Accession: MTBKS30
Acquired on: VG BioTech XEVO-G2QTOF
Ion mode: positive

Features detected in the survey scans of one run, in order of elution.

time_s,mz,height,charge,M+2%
287,569.237,5.5e2,-,-
287,489.290,3.9e2,-,-
287,125.096,3.8e2,-,-
287,186.956,3.6e2,-,-
287,187.101,3.0e2,-,-
287,489.270,2.8e2,-,-
288,170.088,3.0e2,-,-
288,608.285,4.8e2,-,-
288,551.229,3.7e2,-,-
288,151.076,4.5e2,-,-
288,123.080,3.5e2,-,-
288,624.281,6.4e2,1,-
288,169.977,4.2e2,-,-
288,187.095,6.4e2,-,-
289,299.164,3.2e2,-,-
289,125.096,4.7e2,-,-
289,569.228,3.5e2,1,-
290,207.159,5.6e2,-,-
290,624.289,5.4e2,-,-
290,245.115,2.8e2,-,-
290,191.144,4.1e2,-,-
290,439.202,2.8e2,-,-
291,110.019,5.1e2,-,-
291,191.141,3.8e2,-,-
291,457.209,2.8e2,-,-
291,135.115,5.0e2,-,-
291,569.239,3.1e2,-,-
291,184.984,3.0e2,-,-
291,439.195,2.7e2,-,-
292,497.190,3.6e2,-,-
292,119.085,3.4e2,-,-
292,593.303,3.0e2,-,-
292,169.976,3.8e2,-,-
292,592.288,7.1e2,-,-
292,130.966,4.2e2,-,-
292,504.274,2.9e2,-,-
292,191.144,3.3e2,-,-
293,175.148,4.9e2,-,-
293,135.117,4.5e2,-,-
293,212.171,3.3e2,-,-
293,186.956,4.6e2,-,-
294,608.282,4.1e2,-,-
295,423.282,3.2e2,-,-
295,405.276,3.0e2,-,-
295,186.954,3.5e2,-,-
295,327.227,3.4e2,-,-
295,163.039,3.2e2,-,-
295,128.951,4.2e2,-,-
295,169.082,4.8e2,-,-
295,169.977,4.2e2,-,-
295,345.240,2.8e2,-,-
296,441.300,5.1e2,-,-
296,345.241,2.8e2,-,-
296,327.235,3.1e2,-,-
296,423.289,3.2e2,-,-
297,441.306,3.7e2,-,-
297,810.335,5.1e2,-,-
297,327.234,3.5e2,-,-
297,171.990,2.7e2,-,-
298,576.304,5.4e2,1,-
298,345.248,2.8e2,-,-
298,551.229,3.4e2,-,-
298,442.296,4.0e2,-,-
298,169.972,3.3e2,-,-
298,186.959,2.7e2,-,-
298,606.278,6.9e2,-,-
298,811.349,5.8e2,-,-
298,459.305,3.4e2,-,-
299,187.059,3.6e2,-,-
299,425.271,3.1e2,-,-
299,825.438,2.8e2,-,-
299,551.239,4.5e2,-,-
299,309.221,3.5e2,-,-
299,441.291,6.5e2,-,-
299,128.953,3.9e2,-,-
299,365.135,3.2e2,-,-
299,345.240,4.7e2,1,-
299,127.039,2.9e2,-,-
299,130.966,4.6e2,-,-
299,625.268,4.4e2,-,-
299,442.301,3.3e2,-,-
299,439.199,3.8e2,-,-
299,626.286,3.6e2,-,-
299,753.324,7.1e2,1,-
299,625.299,5.1e2,-,-
299,607.280,3.2e2,-,-
300,365.141,5.9e2,-,-
300,405.278,5.0e2,1,-
300,205.071,3.5e2,-,-
300,425.272,2.7e2,-,-
300,810.329,4.4e2,-,-
300,437.279,2.7e2,-,-
300,551.224,4.0e2,-,-
300,881.387,2.9e2,-,-
300,453.263,4.3e2,-,-
300,345.243,3.9e2,-,-
300,405.284,3.2e2,-,-
301,551.233,4.5e2,-,-
301,423.294,3.1e2,-,-
301,441.292,4.2e2,-,-
301,171.149,3.0e2,-,-
301,169.976,4.7e2,-,-
302,567.240,2.7e2,-,-
303,128.950,3.7e2,-,-
303,551.235,3.8e2,-,-
303,125.097,2.7e2,-,-
304,381.135,2.8e2,-,-
304,169.977,5.5e2,-,-
304,535.223,3.5e2,-,-
305,534.208,3.2e2,-,-
305,551.229,6.3e2,-,-
306,567.226,3.4e2,-,-
307,195.137,2.9e2,-,-
307,254.154,6.2e2,-,-
308,237.127,4.6e2,-,-
308,110.020,5.2e2,-,-
309,184.984,3.0e2,-,-
309,237.130,3.4e2,-,-
309,423.281,2.7e2,-,-
309,186.956,4.5e2,-,-
310,365.143,4.6e2,-,-
310,112.017,5.0e2,-,-
310,169.976,3.5e2,-,-
311,572.276,3.7e2,-,-
311,169.981,3.8e2,-,-
311,128.950,3.8e2,-,-
311,184.988,2.8e2,-,-
312,225.152,3.0e2,-,-
312,535.233,3.7e2,1,-
313,186.954,3.1e2,-,-
314,110.020,4.6e2,-,-
314,155.105,3.0e2,-,-
314,404.199,3.4e2,-,-
314,1215.576,2.8e2,-,-
314,125.098,5.4e2,-,-
314,123.080,5.9e2,-,-
314,277.630,4.9e2,-,-
314,469.255,3.6e2,-,-
314,572.273,2.7e2,-,-
314,169.981,3.0e2,-,-
315,404.185,6.1e2,-,-
315,130.963,3.5e2,-,-
315,265.157,3.7e2,-,-
315,170.088,4.4e2,-,-
315,277.635,4.4e2,-,-
315,608.784,3.1e2,-,-
315,608.806,2.9e2,-,-
315,277.630,2.9e2,-,-
316,592.293,2.7e2,-,-
316,370.664,5.7e2,-,-
316,776.340,3.9e2,1,26
316,123.078,2.8e2,-,-
316,796.362,6.3e2,-,-
317,169.978,4.0e2,-,-
317,796.347,6.9e2,1,-
317,371.162,3.2e2,-,-
317,110.020,4.4e2,-,-
317,158.005,2.8e2,-,-
317,370.668,5.0e2,-,-
318,110.022,4.0e2,-,-
318,796.380,2.7e2,-,-
318,155.107,3.2e2,-,-
318,608.305,3.0e2,-,-
318,186.955,2.9e2,-,-
319,608.288,5.6e2,-,-
319,128.950,3.9e2,-,-
319,153.127,2.8e2,-,-
319,794.368,6.9e2,-,-
319,155.104,2.8e2,-,-
319,451.241,3.5e2,-,-
319,583.215,3.9e2,-,-
319,451.258,3.3e2,-,-
319,265.160,3.8e2,-,-
319,433.235,2.7e2,-,-
320,568.221,5.0e2,-,-
320,549.215,6.8e2,1,-
320,531.206,4.4e2,1,-
320,719.327,4.1e2,-,-
320,433.242,2.8e2,-,-
320,568.242,4.4e2,-,-
320,155.108,3.2e2,-,-
320,415.230,2.9e2,-,-
320,623.205,2.8e2,-,-
321,937.521,2.8e2,-,-
321,265.158,5.0e2,-,-
321,397.134,3.3e2,-,-
322,565.209,6.3e2,-,-
322,397.127,3.5e2,-,-
322,283.167,7.1e2,-,-
322,719.320,4.4e2,-,-
322,565.221,3.1e2,-,-
322,485.257,2.7e2,-,-
322,547.194,4.4e2,1,-
322,155.105,3.0e2,-,-
322,549.208,2.9e2,-,-
322,551.239,5.8e2,1,-
322,342.150,2.9e2,-,-
322,451.242,3.7e2,-,-
323,130.969,2.8e2,-,-
323,397.132,2.7e2,-,-
